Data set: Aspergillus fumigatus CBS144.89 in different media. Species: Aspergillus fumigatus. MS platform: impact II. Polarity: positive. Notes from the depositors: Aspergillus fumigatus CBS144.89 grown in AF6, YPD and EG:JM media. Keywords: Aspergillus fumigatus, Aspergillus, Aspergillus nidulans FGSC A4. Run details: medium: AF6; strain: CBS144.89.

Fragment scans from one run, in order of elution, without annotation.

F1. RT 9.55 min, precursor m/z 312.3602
[312.361,100%] [247.203,24%] [255.228,13%] [121.096,10%] [165.122,8%] [145.097,7%] [135.111,7%] [155.101,6%] [119.079,6%] [149.091,6%] [254.246,6%] [179.138,6%] [161.127,6%] [195.133,5%] [163.106,5%] [139.106,5%] [183.133,5%] [175.143,4%] [131.080,4%] [298.272,4%] [227.880,4%] [248.208,4%]

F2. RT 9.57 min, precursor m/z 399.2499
[311.292,100%] [312.296,21%] [283.261,18%] [296.294,6%]

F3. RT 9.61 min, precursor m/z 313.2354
[247.203,100%] [255.228,88%] [163.106,29%] [298.271,26%] [133.096,26%] [165.121,25%] [179.139,24%] [135.112,24%] [121.096,24%] [155.101,23%] [293.209,23%] [237.876,23%] [153.123,22%] [169.118,20%] [275.198,20%] [151.106,20%] [159.111,19%] [149.092,19%] [159.014,18%] [173.128,18%] [195.134,18%] [147.113,17%]

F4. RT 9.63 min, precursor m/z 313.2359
[247.202,100%] [255.229,61%] [149.091,38%] [121.096,31%] [165.122,30%] [135.112,29%] [183.134,28%] [133.096,27%] [147.111,24%] [149.128,23%] [169.118,23%] [163.107,22%] [135.074,22%] [151.107,20%] [155.101,20%] [123.111,19%] [252.229,18%] [293.210,18%] [137.090,18%] [293.171,18%] [179.139,17%] [256.233,17%]

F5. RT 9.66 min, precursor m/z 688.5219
[549.526,100%] [133.080,63%] [318.239,62%] [177.108,43%] [184.069,42%] [550.529,34%] [366.260,24%] [503.305,20%] [194.111,17%] [245.222,16%] [170.112,15%] [277.215,15%] [319.241,14%] [172.129,14%] [395.278,13%] [364.245,13%] [178.111,13%] [261.217,12%] [221.133,12%] [394.257,11%] [280.260,11%] [279.229,11%]

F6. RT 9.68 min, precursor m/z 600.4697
[318.238,100%] [133.080,73%] [177.107,61%] [415.253,46%] [311.293,23%] [320.253,19%] [319.242,18%] [288.251,17%] [225.041,16%] [290.206,16%] [296.256,16%] [304.222,16%] [221.133,16%] [327.200,12%] [416.260,11%] [261.220,11%] [178.112,11%] [302.263,10%] [275.200,9%] [265.161,9%] [279.230,9%] [194.112,8%]

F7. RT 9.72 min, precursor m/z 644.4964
[318.238,100%] [319.241,23%] [177.107,20%] [334.235,18%] [336.248,17%] [302.242,16%] [133.080,16%] [350.229,14%] [320.255,13%] [277.215,8%] [459.280,7%] [332.219,7%] [279.230,6%] [220.127,6%] [194.110,6%] [352.245,6%] [348.250,5%] [332.253,5%] [172.128,5%] [296.256,5%] [348.213,5%] [310.157,5%]

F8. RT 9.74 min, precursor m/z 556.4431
[133.081,100%] [177.107,77%] [340.319,66%] [311.293,62%] [371.228,49%] [201.108,40%] [369.226,36%] [225.109,34%] [318.237,30%] [221.135,26%] [283.262,25%] [372.231,20%] [283.174,19%] [155.102,18%] [280.262,17%] [366.258,17%] [239.145,16%] [220.126,16%] [383.240,16%] [412.084,15%] [327.201,15%] [178.111,13%]

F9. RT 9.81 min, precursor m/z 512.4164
[133.080,100%] [215.973,83%] [327.199,78%] [177.107,63%] [238.101,37%] [245.224,27%] [508.540,26%] [263.234,26%] [202.953,25%] [155.102,25%] [283.172,25%] [192.957,22%] [280.261,21%] [277.213,19%] [174.947,19%] [269.299,18%] [171.144,17%] [509.546,17%] [204.932,14%] [170.113,14%] [221.134,14%] [261.217,14%]

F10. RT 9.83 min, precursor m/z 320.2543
[219.170,100%] [255.229,75%] [172.857,58%] [318.239,57%] [320.255,38%] [133.095,36%] [119.079,34%] [161.127,34%] [135.921,30%] [191.934,30%] [133.926,29%] [153.122,29%] [163.071,28%] [202.867,28%] [231.903,27%] [145.094,27%] [220.174,27%] [157.984,27%] [203.138,26%] [155.100,26%] [184.857,25%] [244.044,25%]

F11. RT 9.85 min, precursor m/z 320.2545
[219.170,100%] [318.238,36%] [255.228,34%] [155.101,26%] [217.857,26%] [200.871,25%] [220.174,25%] [209.113,24%] [320.253,24%] [163.144,23%] [318.200,23%] [203.137,22%] [147.112,20%] [172.858,20%] [317.192,20%] [190.871,19%] [256.230,19%] [125.963,19%] [284.291,18%] [235.850,18%] [298.276,18%] [172.128,17%]

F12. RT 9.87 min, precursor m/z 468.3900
[170.113,100%] [263.234,40%] [155.101,37%] [172.129,26%] [280.261,24%] [245.223,23%] [279.228,22%] [296.256,18%] [133.080,18%] [368.352,13%] [152.103,13%] [171.115,12%] [177.109,12%] [277.213,12%] [466.497,12%] [188.123,11%] [142.116,11%] [153.087,11%] [128.138,11%] [298.270,10%] [141.953,10%] [283.174,9%]

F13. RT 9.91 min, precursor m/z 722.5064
[291.229,100%] [247.202,56%] [133.080,45%] [177.107,44%] [318.239,26%] [292.232,18%] [273.219,15%] [165.086,13%] [385.185,11%] [335.256,10%] [209.113,10%] [317.246,10%] [221.135,9%] [175.091,8%] [193.117,7%] [191.101,7%] [351.184,7%] [235.129,6%] [255.155,6%] [134.083,6%] [722.506,6%] [147.076,6%]

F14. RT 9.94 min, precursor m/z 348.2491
[247.075,100%] [291.065,68%] [248.078,16%] [309.077,14%] [245.059,13%] [292.068,12%] [227.197,12%] [265.087,11%] [229.028,8%] [247.039,8%] [263.071,6%] [245.078,6%] [235.002,4%]

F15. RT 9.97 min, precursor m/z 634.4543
[318.239,100%] [291.230,74%] [247.202,50%] [133.080,21%] [177.108,19%] [319.242,17%] [165.086,15%] [292.233,15%] [320.253,14%] [336.251,14%] [209.113,12%] [273.218,10%] [221.134,9%] [220.127,8%] [279.229,8%] [280.261,7%] [248.206,7%] [290.206,5%] [263.233,5%] [335.258,5%] [491.286,5%] [149.091,4%]

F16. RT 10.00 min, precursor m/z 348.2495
[291.065,100%] [247.075,97%] [227.197,30%] [265.086,18%] [245.057,15%] [292.068,14%] [248.078,14%] [302.243,13%] [155.102,13%] [309.075,13%] [133.095,13%] [245.080,10%] [172.857,8%] [175.144,8%] [181.154,7%] [303.246,7%] [249.123,7%] [229.027,6%] [135.075,6%] [346.345,5%] [147.075,5%] [135.112,5%]

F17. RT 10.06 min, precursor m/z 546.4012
[291.230,100%] [247.203,72%] [165.086,28%] [133.080,24%] [292.233,23%] [177.107,22%] [209.113,21%] [248.205,15%] [403.231,14%] [302.242,11%] [318.239,8%] [121.059,7%] [147.075,6%] [163.107,6%] [273.218,5%] [266.281,5%] [335.257,5%] [193.117,5%] [359.204,5%] [191.101,4%] [149.091,4%] [324.324,4%]

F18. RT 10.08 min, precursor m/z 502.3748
[268.297,100%] [291.230,50%] [247.202,47%] [266.282,45%] [165.086,25%] [133.080,17%] [209.113,15%] [359.205,13%] [177.108,13%] [292.233,12%] [256.261,10%] [239.234,10%] [269.301,10%] [121.059,10%] [267.284,9%] [228.229,8%] [248.206,7%] [318.239,5%] [500.485,4%] [147.075,4%] [166.090,4%] [360.210,3%]

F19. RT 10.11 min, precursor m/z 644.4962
[318.239,100%] [302.243,31%] [319.242,20%] [303.246,8%] [320.252,7%] [177.107,6%] [133.080,5%] [348.249,4%] [346.272,3%] [459.280,3%]

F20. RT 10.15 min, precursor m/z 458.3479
[247.203,100%] [291.230,91%] [165.086,87%] [228.228,73%] [209.113,68%] [133.080,66%] [315.178,51%] [121.060,37%] [177.108,27%] [147.075,26%] [439.312,25%] [292.232,24%] [248.206,23%] [336.182,16%] [149.091,16%] [118.080,15%] [455.274,14%] [256.061,14%] [240.071,13%] [318.239,13%] [154.117,13%] [245.224,12%]

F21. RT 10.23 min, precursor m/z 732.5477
[133.080,100%] [302.244,88%] [194.110,82%] [177.108,74%] [318.238,73%] [184.069,60%] [728.536,49%] [262.025,48%] [248.010,46%] [368.170,45%] [264.023,45%] [350.227,40%] [225.042,38%] [213.217,35%] [423.326,35%] [729.534,33%] [272.054,32%] [351.180,31%] [279.229,30%] [461.332,30%] [228.048,29%] [261.219,29%]

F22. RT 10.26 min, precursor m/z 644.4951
[318.239,100%] [319.242,18%] [302.244,14%] [133.080,10%] [177.107,10%] [320.253,6%] [280.261,5%] [169.190,4%] [263.234,4%] [334.235,4%] [336.249,4%] [303.246,3%] [257.244,3%]

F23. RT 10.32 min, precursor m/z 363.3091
[320.254,100%] [318.238,51%] [195.117,25%] [194.112,17%] [321.257,15%] [141.953,14%] [226.902,13%] [244.153,12%] [327.270,11%] [280.150,10%] [261.220,10%] [361.276,9%] [350.283,9%] [116.047,9%] [360.363,9%] [147.113,9%] [133.095,9%] [245.222,8%] [261.076,8%] [191.103,8%] [248.960,8%] [361.143,7%]

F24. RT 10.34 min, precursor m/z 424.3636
[239.145,100%] [407.336,15%] [324.324,14%] [240.149,12%] [172.128,12%] [133.080,4%] [155.101,4%] [177.107,4%] [408.341,4%] [325.328,3%] [424.361,3%] [422.324,3%]

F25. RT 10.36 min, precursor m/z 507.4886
[254.245,100%] [268.297,80%] [237.218,31%] [219.207,31%] [255.248,17%] [269.300,17%] [266.281,15%] [256.260,11%] [504.514,8%] [220.210,7%] [239.233,6%] [238.221,5%] [149.127,5%] [163.143,4%] [135.111,4%] [267.285,4%] [133.080,3%] [505.519,3%] [177.107,3%]

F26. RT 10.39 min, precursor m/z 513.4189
[133.080,100%] [177.107,88%] [327.200,43%] [261.217,33%] [170.112,33%] [280.262,32%] [169.190,30%] [215.973,28%] [169.117,25%] [217.952,25%] [202.953,24%] [263.235,23%] [279.229,22%] [155.102,21%] [318.238,19%] [509.545,19%] [171.145,19%] [163.144,18%] [195.117,17%] [256.261,15%] [277.216,15%] [239.146,15%]

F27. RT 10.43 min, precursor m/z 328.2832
[282.277,100%] [149.128,96%] [240.265,91%] [135.112,90%] [247.239,89%] [265.250,66%] [121.096,59%] [326.377,53%] [215.885,46%] [163.143,41%] [177.159,34%] [191.175,31%] [139.106,26%] [181.154,26%] [205.191,24%] [121.008,23%] [133.095,23%] [283.280,23%] [167.137,22%] [153.122,22%] [128.101,21%] [114.086,21%]

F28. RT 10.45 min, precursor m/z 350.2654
[137.101,100%] [194.111,97%] [299.784,65%] [155.102,55%] [234.106,49%] [304.259,45%] [227.196,44%] [285.266,44%] [236.124,40%] [248.124,36%] [173.128,34%] [224.121,28%] [302.245,28%] [278.245,26%] [237.124,26%] [297.787,26%] [290.788,25%] [172.974,25%] [175.143,24%] [245.059,24%] [135.921,23%] [247.074,23%]

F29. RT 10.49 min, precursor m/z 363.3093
[320.255,100%] [318.239,49%] [241.212,21%] [321.258,18%] [256.260,17%] [280.153,17%] [194.111,16%] [151.090,16%] [327.268,15%] [129.012,14%] [361.187,14%] [142.117,13%] [210.107,13%] [155.102,13%] [262.221,12%] [178.997,11%] [228.897,11%] [148.925,11%] [158.007,10%] [116.046,10%] [151.069,10%] [286.095,10%]

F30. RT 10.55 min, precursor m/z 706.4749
[291.229,100%] [177.108,84%] [133.080,70%] [247.202,58%] [205.103,29%] [563.541,26%] [366.260,21%] [221.134,20%] [292.233,20%] [706.476,15%] [273.219,15%] [503.308,14%] [335.255,13%] [564.544,12%] [220.126,12%] [165.085,12%] [248.206,11%] [209.113,10%] [318.238,9%] [134.084,9%] [191.102,8%] [364.242,8%]
